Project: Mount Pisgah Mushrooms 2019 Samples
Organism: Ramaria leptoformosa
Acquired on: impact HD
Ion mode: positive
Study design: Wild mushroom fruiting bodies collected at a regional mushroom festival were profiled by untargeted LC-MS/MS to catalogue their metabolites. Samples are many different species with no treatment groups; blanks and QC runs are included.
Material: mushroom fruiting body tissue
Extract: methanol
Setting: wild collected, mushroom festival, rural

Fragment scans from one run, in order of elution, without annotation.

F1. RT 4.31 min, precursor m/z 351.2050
strong (>30%): 351.2043
medium (5-30%): 225.0916 331.1413 349.1864 349.1561 247.0698
weak (<5%): 119.0611 95.0187 121.0758 241.0599 195.0787 105.0424 157.0807 111.0507

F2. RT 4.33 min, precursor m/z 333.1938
strong (>30%): 333.1922
medium (5-30%): 121.0692 131.0588 175.0881
weak (<5%): 207.0320 239.0432

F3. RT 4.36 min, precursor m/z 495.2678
strong (>30%): 495.2676 387.2064
medium (5-30%): 369.1966 458.3041 388.2117
weak (<5%): 370.2023 341.1967 493.2521 389.2218 476.3158 440.2928 459.3069 184.0538 216.0694

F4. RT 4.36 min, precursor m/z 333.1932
strong (>30%): 333.1932
medium (5-30%): 316.2739 298.2625 280.2508 250.2375 317.2778
weak (<5%): 331.1480 299.2680 251.2205 109.0761 251.2437 212.2187 268.2493 256.0746

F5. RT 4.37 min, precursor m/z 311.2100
strong (>30%): 133.0765 159.0948 135.0925 175.0906 93.0409 161.0741 105.0424 163.0899 201.1085 275.1871 91.0250 83.0552 107.0221
medium (5-30%): 131.0610

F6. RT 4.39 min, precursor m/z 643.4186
strong (>30%): 333.1927 334.2852
medium (5-30%): 335.2084 334.1977 316.2762 337.2250 335.2861
weak (<5%): 317.2801 298.2641 184.0516 336.2130

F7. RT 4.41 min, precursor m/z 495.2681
strong (>30%): 495.2676 387.2071
medium (5-30%): 369.1953 388.2106
weak (<5%): 341.1986 370.1978 389.2175

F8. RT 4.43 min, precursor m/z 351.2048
strong (>30%): 351.2051
medium (5-30%): 211.0788 349.1886 245.0529 161.1127
weak (<5%): 133.0792 195.0813 212.0800 131.0593 228.0501 95.0214 147.0917 262.1023 285.0905

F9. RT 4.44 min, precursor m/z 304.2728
strong (>30%): 268.2502 256.2491 286.2629 238.2361
medium (5-30%): 250.2390 240.2534 269.2525 304.2718 95.0578 60.0110 93.0410 242.2306 121.0746 109.0750

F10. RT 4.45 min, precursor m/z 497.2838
strong (>30%): 497.2837
medium (5-30%): 389.2224 495.2686
weak (<5%): 390.2248 387.2061 369.1948 131.0222 300.1193 411.2034 439.2413 184.0544

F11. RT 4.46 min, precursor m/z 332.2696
strong (>30%): 268.2500 296.2458 212.2197 251.2218
medium (5-30%): 278.2342 266.2343 72.0119 250.2375 95.0568 269.2524 240.2540 81.0399 314.2592 83.0547

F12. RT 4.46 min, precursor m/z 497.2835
strong (>30%): 497.2835
medium (5-30%): 389.2229 495.2675
weak (<5%): 387.2054 390.2273 369.1946 131.0214 388.2109 411.2054 351.1787 481.2889 184.0555 341.1940 300.1200

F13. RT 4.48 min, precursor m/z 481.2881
strong (>30%): 481.2875 479.2714
medium (5-30%): 460.3204 461.3213 184.0478 384.3008 424.3005 462.3369
weak (<5%): 383.2910 186.0550 202.0540 155.0860 463.2757 461.2533

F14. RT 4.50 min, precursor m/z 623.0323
strong (>30%): 623.0318 540.0038 477.9854
medium (5-30%): 558.0145 393.9620 455.9818 475.9904 413.9697 415.9660 541.0084 331.9436 351.9508
weak (<5%): 293.1976 289.9335

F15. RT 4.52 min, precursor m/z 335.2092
strong (>30%): 335.2088
medium (5-30%): 333.1924
weak (<5%): 179.0700 207.0814 229.0670 251.1097 93.0431 323.2116 154.0251 225.0917 221.1118 289.0777

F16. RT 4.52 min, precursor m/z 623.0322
strong (>30%): 623.0322 540.0034 477.9846
medium (5-30%): 558.0145 393.9647 475.9903 455.9833 413.9719 415.9665 541.0067 331.9457 351.9517 289.9301 457.9788

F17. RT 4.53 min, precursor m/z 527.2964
strong (>30%): 527.2952
medium (5-30%): 387.2060 389.2208 388.2117
weak (<5%): 390.2303 525.3149 369.1907 351.1772 497.2854 184.0540

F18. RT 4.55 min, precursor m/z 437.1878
strong (>30%): 437.1879
medium (5-30%): 124.0142
weak (<5%): 303.1086 312.1704 140.0115 125.0181

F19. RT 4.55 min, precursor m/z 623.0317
strong (>30%): 623.0314 540.0040
medium (5-30%): 477.9860 558.0150 393.9630 475.9886 455.9823 415.9669 413.9709 541.0060 331.9443 437.1888
weak (<5%): 351.9520 289.9326

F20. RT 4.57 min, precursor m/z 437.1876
strong (>30%): 437.1869 124.0137
weak (<5%): 303.1063 351.1785

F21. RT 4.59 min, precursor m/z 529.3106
strong (>30%): 529.3109
medium (5-30%): 527.2938 389.2231 387.2057
weak (<5%): 369.1937 390.2299 388.2136 370.1976 351.1817 184.0546 335.2089 341.2044 336.2159 333.1624

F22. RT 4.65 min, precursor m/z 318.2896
strong (>30%): 282.2665 300.2762 270.2672
medium (5-30%): 264.2543 254.2704 318.2893 252.2535 283.2684 301.2823 95.0565 60.0125 83.0534 265.2376 256.2487

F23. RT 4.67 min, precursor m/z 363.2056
strong (>30%): 363.2060
medium (5-30%): 331.1774 313.1658
weak (<5%): 332.1796 195.0800 333.1872 107.0575 351.1711 314.1668 97.0780 347.1448 223.1144 157.0822 98.9467

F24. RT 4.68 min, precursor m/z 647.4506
strong (>30%): 335.2095
medium (5-30%): 336.2126 333.1923 331.1775 645.3639 332.1817 337.2238
weak (<5%): 325.2041 363.2034

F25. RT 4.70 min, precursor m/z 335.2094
strong (>30%): 335.2081 333.1936
weak (<5%): 136.0504 294.2285 165.1081 251.1228 123.0907 275.1061 81.0366 95.0550 107.0580

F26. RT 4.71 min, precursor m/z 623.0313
strong (>30%): 623.0313 540.0035 477.9857
medium (5-30%): 558.0161 393.9650 475.9890 455.9822 413.9699 415.9647 541.0065 331.9434
weak (<5%): 351.9527 457.9786

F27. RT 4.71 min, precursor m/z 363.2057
strong (>30%): 363.2060
medium (5-30%): 313.1631 331.1772 195.0789 333.1891 196.0802 135.0901 109.0746 151.0879 171.0155 81.0401
weak (<5%): 117.0424 93.0446 305.2012

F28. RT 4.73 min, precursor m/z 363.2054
strong (>30%): 363.2048
medium (5-30%): 331.1768 313.1654
weak (<5%): 333.1873 332.1833 314.1664 345.1933 109.0750 123.0527 133.0766 335.1801 105.0431 344.2106 173.1142

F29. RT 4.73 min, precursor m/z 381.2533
strong (>30%): 381.2533
weak (<5%): 347.1404 365.1531 281.1604 366.1533 331.1427 255.0856 329.1363 265.0991 379.1784 303.1013 321.1603 79.0221

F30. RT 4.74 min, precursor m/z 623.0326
strong (>30%): 623.0314 540.0040
medium (5-30%): 477.9850 558.0145 393.9633 475.9889 455.9810 415.9667 541.0074 413.9714 331.9428 351.9519
weak (<5%): 457.9774 289.9319

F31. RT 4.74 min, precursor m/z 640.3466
strong (>30%): 337.2643 188.0720 556.3008 333.1951
medium (5-30%): 338.2674 538.2895 140.0461 170.0598 220.0197 122.0347 557.3054 152.0483 294.0628 335.2094

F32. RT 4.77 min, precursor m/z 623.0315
strong (>30%): 623.0324 540.0036
medium (5-30%): 477.9858 558.0154 475.9900 455.9827 393.9644 415.9652 541.0074 413.9701 331.9444 457.9789 351.9505
weak (<5%): 289.9319

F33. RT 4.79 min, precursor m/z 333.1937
strong (>30%): 333.1943
medium (5-30%): 331.1776
weak (<5%): 139.0884 247.1170 119.0604 223.0474 199.0580 192.0915 107.0571

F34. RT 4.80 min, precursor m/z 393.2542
strong (>30%): 393.2536
medium (5-30%): 183.0962 391.2395
weak (<5%): 345.2021 211.1282 379.3077 391.2864 355.1811 303.2100

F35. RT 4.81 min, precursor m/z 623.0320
strong (>30%): 623.0314 540.0034
medium (5-30%): 477.9854 558.0162 393.9640 475.9912 455.9837 415.9657 331.9429 413.9712 351.9506 541.0049 289.9306
weak (<5%): 373.9566

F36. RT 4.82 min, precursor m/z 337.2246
strong (>30%): 337.2239
medium (5-30%): 335.2088 233.0522 247.0666
weak (<5%): 227.0417 215.0406 263.1483 245.0549 211.0532 67.0229 109.0776 168.0514 317.1802 97.0723

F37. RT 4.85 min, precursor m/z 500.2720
strong (>30%): 457.2278 497.2848 498.2881
medium (5-30%): 483.3051 337.2648 437.2963 121.0770 455.3102 458.2339 184.0548 439.2180 481.2854 140.0458 484.3081

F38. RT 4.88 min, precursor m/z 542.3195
strong (>30%): 483.2453 104.0795 484.2496
medium (5-30%): 337.2604 542.3228 146.9571 184.0528 355.1760 333.1961 293.2000 105.0843 86.0655 349.1600 481.2869

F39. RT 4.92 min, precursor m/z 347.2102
strong (>30%): 347.2092
medium (5-30%): 247.0741 345.1895 123.0555 79.0256

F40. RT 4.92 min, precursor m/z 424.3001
strong (>30%): 424.3000 124.0139
medium (5-30%): 125.0177
weak (<5%): 112.0131 95.0568

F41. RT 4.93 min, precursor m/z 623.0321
strong (>30%): 623.0309 540.0037 477.9854
medium (5-30%): 558.0146 393.9640 475.9881 455.9841 541.0056 331.9448 415.9670 413.9703 457.9775
weak (<5%): 351.9502 289.9299

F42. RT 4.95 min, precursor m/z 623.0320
strong (>30%): 623.0315 540.0034 477.9852
medium (5-30%): 558.0152 393.9627 475.9903 413.9688 455.9830 415.9669 541.0079 351.9485 331.9455
weak (<5%): 395.9583 457.9816

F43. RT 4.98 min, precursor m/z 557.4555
strong (>30%): 557.4532
medium (5-30%): 81.0386 119.0599 265.2034 375.3195 175.1278 277.2000 95.0574 539.4448 291.1866 135.0938 161.1113 331.2533 121.0761

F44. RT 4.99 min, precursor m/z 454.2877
strong (>30%): 337.2625 313.2614
medium (5-30%): 282.2684 338.2646 81.0384 140.0457 335.1801 168.0431 317.1695 120.9399 109.0748 95.0575 353.1893 135.0942

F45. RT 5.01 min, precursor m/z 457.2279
strong (>30%): 337.2637
medium (5-30%): 338.2665 120.9410 457.2271 95.0571 359.2463 194.9841 81.0393 186.0568 147.0931 121.0761 200.0729 109.0749 107.0594

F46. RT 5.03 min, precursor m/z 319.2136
strong (>30%): 319.2119 301.2009 317.1698
medium (5-30%): 110.9465 97.9396 302.2029 128.9600 263.0775 146.9730 315.1538
weak (<5%): 119.0638 256.0812 259.0869 183.0968

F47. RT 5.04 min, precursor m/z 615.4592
strong (>30%): 319.2137
medium (5-30%): 320.2172 301.2021

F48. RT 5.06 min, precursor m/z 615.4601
strong (>30%): 319.2135
medium (5-30%): 320.2173 301.2022

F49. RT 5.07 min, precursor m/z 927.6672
strong (>30%): 457.2265 353.1927 335.1779
medium (5-30%): 473.1965 337.2695 184.0537 317.1653 595.4040 458.2278 341.1949 471.1585 468.2786 479.2126 493.2589

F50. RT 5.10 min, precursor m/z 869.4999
strong (>30%): 337.2625 263.2211 154.9881 184.0533
medium (5-30%): 338.2647 245.2107 417.2283 264.2279 543.3300 246.2188 173.0006 163.1255 151.1262 149.1101

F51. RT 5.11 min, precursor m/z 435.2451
strong (>30%): 337.2636 154.9881 98.9559
medium (5-30%): 95.0566 263.2215 338.2670 109.0747 135.0930 161.1102 81.0386 123.0904 147.0935 133.0777 173.0003

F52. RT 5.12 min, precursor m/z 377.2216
strong (>30%): 377.2224
medium (5-30%): 313.1678 345.1905 317.1961 335.1799 353.1916
weak (<5%): 339.1821 375.2363 369.1855 375.2934 317.1646 315.1740 319.2098 318.2043

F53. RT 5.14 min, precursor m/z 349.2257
strong (>30%): 349.2260
medium (5-30%): 347.2090 171.0976 202.1121
weak (<5%): 203.0400 333.1657

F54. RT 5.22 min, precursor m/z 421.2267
strong (>30%): 421.2259 321.1320 146.9581 221.0377
medium (5-30%): 337.1951 203.0266 322.1368 319.1845
weak (<5%): 355.2072 141.0658

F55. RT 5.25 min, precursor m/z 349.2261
strong (>30%): 349.2253
weak (<5%): 209.1001 347.1781 252.1671

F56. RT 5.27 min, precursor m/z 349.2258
strong (>30%): 349.2255
weak (<5%): 252.1708 211.1272 93.0354 155.0617 199.1418 157.0820 265.1301 204.0821 216.9695 347.2462

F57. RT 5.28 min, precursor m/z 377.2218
strong (>30%): 377.2212
medium (5-30%): 337.1957 345.1924 313.1659 107.0579 353.1844 157.0790 319.1891 154.9206 343.2079

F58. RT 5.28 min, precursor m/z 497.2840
strong (>30%): 497.2843 371.2100
medium (5-30%): 372.2144 495.2673 325.2053 353.1968
weak (<5%): 481.2857 479.2737 229.0681 433.1862 495.3404 326.2129 480.2762 140.0457

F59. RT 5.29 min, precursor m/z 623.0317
strong (>30%): 623.0315 540.0038 477.9848
medium (5-30%): 558.0156 393.9633 475.9876 455.9845 415.9666 413.9705 331.9435 541.0072 351.9529
weak (<5%): 289.9303 478.9788

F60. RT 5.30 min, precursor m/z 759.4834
strong (>30%): 489.3549 575.5032 611.4662 490.3560 543.4023 511.3752
medium (5-30%): 277.2032 612.4704 261.2070 229.1266 351.2450 609.3535 317.2379 243.1969

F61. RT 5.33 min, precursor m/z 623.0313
strong (>30%): 623.0315 540.0038
medium (5-30%): 477.9872 558.0144 475.9896 455.9825 393.9642 413.9701 541.0093 415.9645 483.3591 315.2212 331.9435 289.9284

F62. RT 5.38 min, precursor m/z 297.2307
strong (>30%): 183.1181 169.1376
medium (5-30%): 95.0564 109.0746 81.0401 251.2226 121.0754 149.1112 135.0939 83.0537 184.1218 123.0905 147.0951 107.0570

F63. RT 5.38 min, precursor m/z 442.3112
strong (>30%): 186.0559 158.0585
medium (5-30%): 140.0473 168.0463 425.3034 407.2874 142.0272 142.0619 187.0607 255.1603 414.3122 408.2906 396.3100 156.0433

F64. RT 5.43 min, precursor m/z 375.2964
strong (>30%): 375.2955 250.1552 249.1488 235.1331 251.1632 209.1140 157.0793 223.1317
medium (5-30%): 195.0978 211.1302 221.1157 236.1372 208.1058 234.1223

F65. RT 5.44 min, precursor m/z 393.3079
strong (>30%): 249.1482 375.2960 250.1557 157.0788 251.1639 235.1317 209.1138 223.1316 195.0985
medium (5-30%): 208.1070 197.1134 207.0998 211.1306 376.2997

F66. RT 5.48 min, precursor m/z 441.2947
strong (>30%): 317.1636 200.0731 271.1565 140.0464
medium (5-30%): 225.1468 172.0762 142.0264 243.1594 318.1677 168.0450 253.1443 175.0911 217.1035 189.1089

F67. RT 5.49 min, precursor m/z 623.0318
strong (>30%): 623.0315 540.0031 477.9861
medium (5-30%): 558.0164 475.9879 393.9623 415.9660 455.9828 413.9680 541.0066 331.9439 457.9790 351.9513
weak (<5%): 289.9285

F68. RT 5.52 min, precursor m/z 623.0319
strong (>30%): 623.0318 540.0043 477.9841
medium (5-30%): 558.0150 475.9908 455.9805 393.9635 415.9651 331.9425 413.9725 351.9510 541.0046
weak (<5%): 289.9294 457.9792

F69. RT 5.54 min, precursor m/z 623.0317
strong (>30%): 623.0312 540.0040
medium (5-30%): 477.9855 558.0162 475.9896 455.9815 393.9638 415.9666 413.9724 541.0069 331.9446
weak (<5%): 289.9340 351.9544 457.9804

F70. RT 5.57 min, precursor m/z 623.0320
strong (>30%): 623.0327 540.0040 477.9849
medium (5-30%): 558.0169 393.9627 455.9831 475.9890 413.9701 331.9435 415.9649 351.9521 541.0062 457.9793
weak (<5%): 289.9279

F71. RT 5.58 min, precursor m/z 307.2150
strong (>30%): 109.0376 251.1494
medium (5-30%): 307.2154 289.2037 93.0407 147.0933 173.1115 95.0207 123.0547 110.0422 107.0578 252.1544 163.0894 95.0565

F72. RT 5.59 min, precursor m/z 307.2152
strong (>30%): 109.0378
medium (5-30%): 251.1480 307.2161 289.2046 165.1067 121.0383 131.0611 93.0406 105.0422 110.0413 173.1108
weak (<5%): 151.0917 123.0563 305.1457

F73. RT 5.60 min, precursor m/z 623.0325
strong (>30%): 623.0311 540.0026
medium (5-30%): 477.9849 558.0154 475.9875 455.9815 393.9619 413.9696 541.0079 331.9447 415.9669 457.9771 289.9314
weak (<5%): 353.9478

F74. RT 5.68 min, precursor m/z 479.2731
strong (>30%): 479.2715 371.2113
medium (5-30%): 325.2028 353.2011 372.2124 354.2056 229.0677 477.3060
weak (<5%): 463.2792 461.1987 326.2055 477.2536

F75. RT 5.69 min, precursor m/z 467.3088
strong (>30%): 467.3094 465.2918
medium (5-30%): 391.2917 373.2799 392.2976
weak (<5%): 197.1129 464.2861 157.0826 236.1396 374.2827 95.0561 449.2972 140.0444 265.1780

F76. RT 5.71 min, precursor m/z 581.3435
strong (>30%): 483.3634 227.1111 484.3672
medium (5-30%): 125.0708 171.0806 153.0690 189.0920 97.0727 313.2622 154.9881 239.2240 245.1232 140.0444 95.0568

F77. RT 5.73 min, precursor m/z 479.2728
strong (>30%): 479.2729 371.2117
medium (5-30%): 325.2030 353.1985 372.2145
weak (<5%): 354.2025 326.2076 229.0682

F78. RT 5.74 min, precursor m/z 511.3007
strong (>30%): 511.2998 371.2109
medium (5-30%): 353.1996 372.2146 325.2038
weak (<5%): 229.0681 354.2047 326.2077

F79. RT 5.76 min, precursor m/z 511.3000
strong (>30%): 511.2993 371.2106
medium (5-30%): 325.2048 353.1998 372.2145 509.3560 229.0671
weak (<5%): 354.2015 326.2076

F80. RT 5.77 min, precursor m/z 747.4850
strong (>30%): 531.4023 491.3695 613.4814 532.4056
medium (5-30%): 277.2032 631.4950 492.3729 614.4861 337.2636 149.1098 632.4953 263.2234 109.0732 184.0531

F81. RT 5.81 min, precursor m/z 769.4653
strong (>30%): 671.4871 769.4642 672.4910 653.4785
medium (5-30%): 669.4677 635.4661 751.4564 654.4755 651.4531 611.3325 752.4552 439.2169 673.4922 457.2274

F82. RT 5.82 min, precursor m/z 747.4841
strong (>30%): 491.3695 531.4020 613.4835 492.3726
medium (5-30%): 532.4061 277.2036 614.4870 631.4939 263.2231 337.2674 184.0539 161.1103 109.0734 632.4952

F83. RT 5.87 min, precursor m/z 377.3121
strong (>30%): 157.0790 377.3119 159.0952
medium (5-30%): 158.0818 149.1094 171.0952 142.0541 197.1136 253.1808 160.0985 121.0744
weak (<5%): 183.0959 211.1300 107.0586

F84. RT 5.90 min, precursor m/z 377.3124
strong (>30%): 157.0789 377.3116 159.0949
medium (5-30%): 149.1102 158.0828 171.0955 160.0972 142.0543 107.0586 135.0917 375.2943 251.1628
weak (<5%): 121.0755 93.0410

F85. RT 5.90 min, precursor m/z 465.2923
strong (>30%): 465.2930
medium (5-30%): 463.2888 299.0479 156.0423 424.3119 111.0160
weak (<5%): 140.0431 340.2191 107.0579 184.0533 341.1928 98.9547 396.3125 225.0259

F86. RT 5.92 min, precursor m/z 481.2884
strong (>30%): 481.2884 355.2155
medium (5-30%): 356.2191
weak (<5%): 357.2196 373.2213

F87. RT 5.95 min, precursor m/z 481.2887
strong (>30%): 481.2878 355.2157
medium (5-30%): 356.2192

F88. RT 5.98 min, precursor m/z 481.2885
strong (>30%): 481.2880 355.2142
medium (5-30%): 356.2170 479.3098 479.2757
weak (<5%): 479.2254 184.0513

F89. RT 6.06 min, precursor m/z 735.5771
strong (>30%): 379.2737
medium (5-30%): 380.2735 599.5083 733.4975 184.0543 376.3127 155.0841
weak (<5%): 365.2200

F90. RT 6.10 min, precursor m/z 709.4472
strong (>30%): 611.4657 277.2035 612.4694 613.4800 351.2427
medium (5-30%): 151.0893 179.1228 278.2104 163.1266 231.1936 259.1922 249.2054 161.1104 707.5071

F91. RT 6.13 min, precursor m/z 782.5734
strong (>30%): 184.0536 685.5017
medium (5-30%): 686.5031 207.9799 782.5723 185.0566
weak (<5%): 687.5126
